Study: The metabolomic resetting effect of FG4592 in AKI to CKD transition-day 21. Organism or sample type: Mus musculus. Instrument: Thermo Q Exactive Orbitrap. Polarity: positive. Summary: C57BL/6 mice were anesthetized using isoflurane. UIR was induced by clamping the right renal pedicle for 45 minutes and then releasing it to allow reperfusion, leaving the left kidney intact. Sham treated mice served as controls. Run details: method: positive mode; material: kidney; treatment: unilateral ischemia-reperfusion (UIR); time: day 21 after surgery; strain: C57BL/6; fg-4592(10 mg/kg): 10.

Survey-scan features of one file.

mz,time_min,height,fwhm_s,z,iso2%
874.7,9.99,2.0e5,17,-,-
221.1,10.02,3.0e5,8,-,-
153.0,10.02,2.6e5,341,-,-
168.1,10.02,1.7e5,21,-,-
112.0,10.04,5.7e5,20,-,-
206.1,10.04,2.8e5,11,-,-
237.2,10.04,2.6e5,11,-,-
99.1,10.04,1.7e5,21,-,-
331.2,10.07,2.1e6,6,-,-
350.3,10.07,1.2e6,5,1,-
136.1,10.07,8.5e5,14,-,-
140.1,10.07,4.9e5,46,-,-
218.2,10.07,2.5e5,17,-,-
128.1,10.09,8.4e5,25,-,-
300.8,10.09,4.7e5,11,-,-
244.2,10.09,4.1e5,8,-,-
174.1,10.09,2.7e5,22,-,-
185.1,10.09,2.2e5,22,-,-
168.1,10.09,2.0e5,25,-,-
123.1,10.12,1.2e6,12,1,-
120.1,10.12,6.9e5,99,-,-
224.1,10.12,6.0e5,17,1,15
198.1,10.12,5.1e5,6,-,-
114.1,10.12,4.6e5,26,-,-
238.1,10.12,3.9e5,6,-,-
599.5,10.12,2.5e5,9,1,-
188.1,10.12,2.2e5,9,-,-
149.1,10.12,1.8e5,12,-,-
214.2,10.12,1.8e5,14,-,-
137.0,10.14,2.2e6,6,-,-
200.5,10.14,6.9e5,12,-,-
133.1,10.14,2.0e5,8,-,-
111.1,10.17,4.7e5,43,-,-
207.2,10.17,3.7e5,5,-,-
99.5,10.17,1.7e5,17,-,-
129.1,10.19,4.9e5,14,-,-
169.1,10.19,1.9e5,18,-,-
125.1,10.19,1.8e5,11,-,-
171.1,10.22,2.2e6,25,-,-
199.2,10.22,5.2e5,41,-,-
